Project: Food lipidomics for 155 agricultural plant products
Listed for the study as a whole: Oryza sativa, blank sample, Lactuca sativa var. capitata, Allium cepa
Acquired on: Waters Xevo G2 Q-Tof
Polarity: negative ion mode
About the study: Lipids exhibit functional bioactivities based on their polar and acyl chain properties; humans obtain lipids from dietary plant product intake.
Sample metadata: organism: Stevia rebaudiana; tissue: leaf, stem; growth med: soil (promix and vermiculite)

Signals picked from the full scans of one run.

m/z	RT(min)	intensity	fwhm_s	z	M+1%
278.742	13.48	2.0e2	3	-	-
232.766	13.49	2.5e2	5	-	-
230.767	13.49	2.5e2	2	-	-
123.059	13.49	2.0e2	2	-	-
320.718	13.49	3.4e2	1	-	-
324.717	13.49	2.3e2	2	-	-
109.045	13.49	2.3e2	2	-	-
178.980	13.50	2.4e2	1	-	-
174.953	13.50	3.1e2	1	-	-
168.904	13.50	1.6e2	1	-	-
178.976	13.51	1.6e2	3	-	-
228.983	13.51	2.8e2	2	-	-
234.765	13.52	3.7e2	3	-	-
123.055	13.52	1.7e2	2	-	-
320.716	13.53	2.5e2	3	-	-
174.957	13.53	3.5e2	3	-	-
219.840	13.53	3.0e2	1	-	-
693.460	13.53	2.3e2	3	-	-
182.841	13.53	1.6e2	3	-	-
322.717	13.54	2.1e2	4	-	-
136.862	13.54	4.5e2	4	-	-
110.038	13.55	1.7e2	2	-	-
122.039	13.56	1.5e2	2	-	-
276.742	13.56	4.5e2	2	-	-
106.041	13.57	2.6e2	3	-	-
206.969	13.57	1.9e2	3	-	-
134.990	13.57	3.0e2	2	-	-
205.941	13.58	2.2e2	3	-	-
234.761	13.58	2.0e2	4	-	-
184.912	13.59	2.2e2	1	-	-
320.723	13.59	1.8e2	4	-	-
256.956	13.60	3.5e2	1	-	-
232.767	13.60	4.0e2	2	-	-
180.841	13.60	5.3e2	6	-	-
234.763	13.61	2.7e2	2	-	-
210.950	13.61	5.4e2	3	-	-
203.937	13.62	2.3e2	2	-	-
341.050	13.62	1.9e2	2	-	-
219.844	13.62	2.8e2	2	-	-
322.720	13.62	2.4e2	3	-	-
144.878	13.63	2.0e2	2	-	-
136.862	13.64	3.5e2	5	-	-
166.906	13.64	3.3e2	1	-	-
230.766	13.65	2.8e2	1	-	-
256.956	13.65	2.0e2	2	-	-
168.907	13.65	3.1e2	1	-	-
146.963	13.65	2.2e2	2	-	-
124.047	13.65	2.0e2	1	-	-
180.842	13.66	6.2e2	2	-	-
160.845	13.66	2.0e2	2	-	-
174.952	13.67	2.0e2	2	-	-
278.735	13.68	1.9e2	2	-	-
324.710	13.68	1.5e2	3	-	-
320.716	13.68	1.5e2	2	-	-
162.840	13.69	3.3e2	3	-	-
219.846	13.70	3.3e2	4	-	-
106.040	13.70	1.7e2	4	-	-
160.838	13.71	1.8e2	2	-	-
341.058	13.71	1.7e2	1	-	-
276.737	13.71	3.7e2	1	-	-
256.955	13.71	1.8e2	2	-	-
146.964	13.71	1.8e2	1	-	-
230.767	13.71	1.5e2	2	-	-
125.898	13.72	2.6e2	2	-	-
197.809	13.72	1.7e2	2	-	-
162.840	13.72	2.0e2	1	-	-
693.442	13.73	3.5e2	2	-	-
137.011	13.73	2.7e2	3	-	-
109.038	13.73	5.2e2	3	-	-
160.842	13.73	2.5e2	2	-	-
221.845	13.73	1.5e2	2	-	-
106.039	13.73	2.6e2	1	-	-
136.860	13.74	2.8e2	3	-	-
184.917	13.74	1.6e2	2	-	-
132.865	13.74	4.2e2	2	-	-
206.974	13.76	3.2e2	2	-	-
693.453	13.76	2.0e2	3	-	-
123.056	13.76	4.5e2	2	-	-
278.737	13.76	3.2e2	3	-	-
182.953	13.76	1.7e2	1	-	-
106.042	13.77	2.4e2	3	-	-
228.976	13.77	1.5e2	2	-	-
123.017	13.78	3.4e2	2	-	-
203.939	13.78	1.7e2	2	-	-
180.840	13.78	6.9e2	5	-	-
695.457	13.79	2.0e2	2	-	-
142.883	13.79	1.9e2	4	-	-
320.717	13.80	1.8e2	2	-	-
234.765	13.81	2.7e2	3	-	-
144.880	13.81	2.3e2	3	-	-
252.997	13.81	2.0e2	2	-	-
274.747	13.81	1.6e2	2	-	-
276.739	13.81	4.6e2	1	-	-
187.862	13.81	1.9e2	3	-	-
178.979	13.82	3.2e2	7	-	-
164.836	13.82	1.9e2	1	-	-
341.055	13.82	1.5e2	2	-	-
206.973	13.83	3.5e2	2	-	-
322.718	13.83	3.0e2	2	-	-
166.910	13.83	1.9e2	2	-	-
184.920	13.83	1.8e2	4	-	-
221.841	13.84	4.3e2	1	-	-
144.885	13.84	2.9e2	2	-	-
236.763	13.84	1.7e2	3	-	-
106.041	13.85	4.3e2	1	-	-
276.746	13.85	2.3e2	2	-	-
234.764	13.86	2.4e2	1	-	-
203.936	13.86	1.6e2	2	-	-
232.765	13.86	2.9e2	3	-	-
320.714	13.86	2.1e2	3	-	-
274.744	13.87	1.5e2	2	-	-
160.839	13.87	2.4e2	3	-	-
168.911	13.88	2.1e2	2	-	-
695.468	13.88	2.2e2	3	-	-
136.867	13.88	2.0e2	1	-	-
219.848	13.88	3.4e2	1	-	-
221.845	13.88	2.1e2	4	-	-
278.746	13.88	1.6e2	3	-	-
341.053	13.89	2.2e2	2	-	-
210.950	13.89	6.1e2	2	-	-
232.769	13.89	2.8e2	1	-	-
160.844	13.90	3.7e2	4	-	-
199.806	13.90	1.5e2	1	-	-
203.940	13.90	3.5e2	1	-	-
144.884	13.90	1.9e2	2	-	-
182.922	13.91	5.8e2	2	-	-
136.861	13.91	2.3e2	5	-	-
230.770	13.91	3.0e2	3	-	-
137.012	13.91	2.0e2	3	-	-
232.765	13.91	3.3e2	1	-	-
187.863	13.93	2.7e2	1	-	-
320.717	13.93	2.2e2	2	-	-
162.837	13.93	2.2e2	2	-	-
219.845	13.94	3.1e2	1	-	-
174.952	13.94	3.2e2	3	-	-
276.744	13.94	1.6e2	2	-	-
274.744	13.95	2.0e2	1	-	-
169.834	13.95	1.7e2	1	-	-
106.041	13.96	1.7e2	1	-	-
695.472	13.96	5.1e2	1	-	-
178.984	13.96	2.2e2	1	-	-
123.058	13.96	2.1e2	3	-	-
142.884	13.96	2.0e2	2	-	-
322.717	13.96	1.9e2	2	-	-
182.920	13.97	5.2e2	3	-	-
136.862	13.98	2.8e2	2	-	-
180.924	13.99	7.0e2	8	-	-
206.969	13.99	3.7e2	2	-	-
693.458	14.00	2.1e2	4	-	-
210.949	14.00	4.5e2	4	-	-
144.882	14.00	2.2e2	1	-	-
341.048	14.01	2.1e2	3	-	-
142.881	14.01	1.7e2	3	-	-
174.955	14.02	2.9e2	1	-	-
221.840	14.02	1.9e2	3	-	-
256.952	14.02	1.6e2	2	-	-
124.051	14.02	1.5e2	4	-	-
134.985	14.04	1.6e2	1	-	-
137.008	14.04	2.9e2	3	-	-
671.469	14.04	2.0e2	2	-	-
187.863	14.04	1.8e2	1	-	-
182.921	14.05	4.9e2	9	-	-
232.768	14.05	3.3e2	5	-	-
180.923	14.06	7.4e2	3	-	-
106.041	14.06	1.8e2	3	-	-
219.843	14.06	3.7e2	2	-	-
320.718	14.06	2.3e2	4	-	-
142.879	14.07	4.2e2	2	-	-
162.842	14.07	2.2e2	1	-	-
137.032	14.07	2.1e2	2	-	-
276.737	14.07	2.4e2	1	-	-
109.041	14.08	6.9e2	2	-	-
210.949	14.08	6.8e2	1	-	-
136.864	14.10	2.2e2	2	-	-
324.709	14.10	1.6e2	1	-	-
144.886	14.10	3.7e2	1	-	-
322.722	14.11	1.6e2	2	-	-
132.868	14.12	5.4e2	2	-	-
341.048	14.12	4.4e2	1	-	-
197.811	14.12	2.5e2	3	-	-
180.921	14.12	7.0e2	3	-	-
180.838	14.12	6.3e2	2	-	-
141.871	14.12	2.5e2	2	-	-
144.883	14.13	3.6e2	2	-	-
142.885	14.13	2.3e2	2	-	-
206.967	14.13	1.9e2	2	-	-
160.841	14.14	2.7e2	5	-	-
137.009	14.14	1.7e2	4	-	-
195.813	14.14	2.8e2	2	-	-
276.742	14.15	4.6e2	3	-	-
206.970	14.15	2.3e2	2	-	-
180.928	14.15	3.6e2	2	-	-
221.842	14.15	2.6e2	2	-	-
178.977	14.16	3.2e2	3	-	-
134.992	14.16	1.5e2	3	-	-
142.881	14.16	1.9e2	2	-	-
136.049	14.17	1.8e2	2	-	-
341.055	14.17	1.6e2	1	-	-
124.053	14.17	2.9e2	1	-	-
197.806	14.18	3.6e2	2	-	-
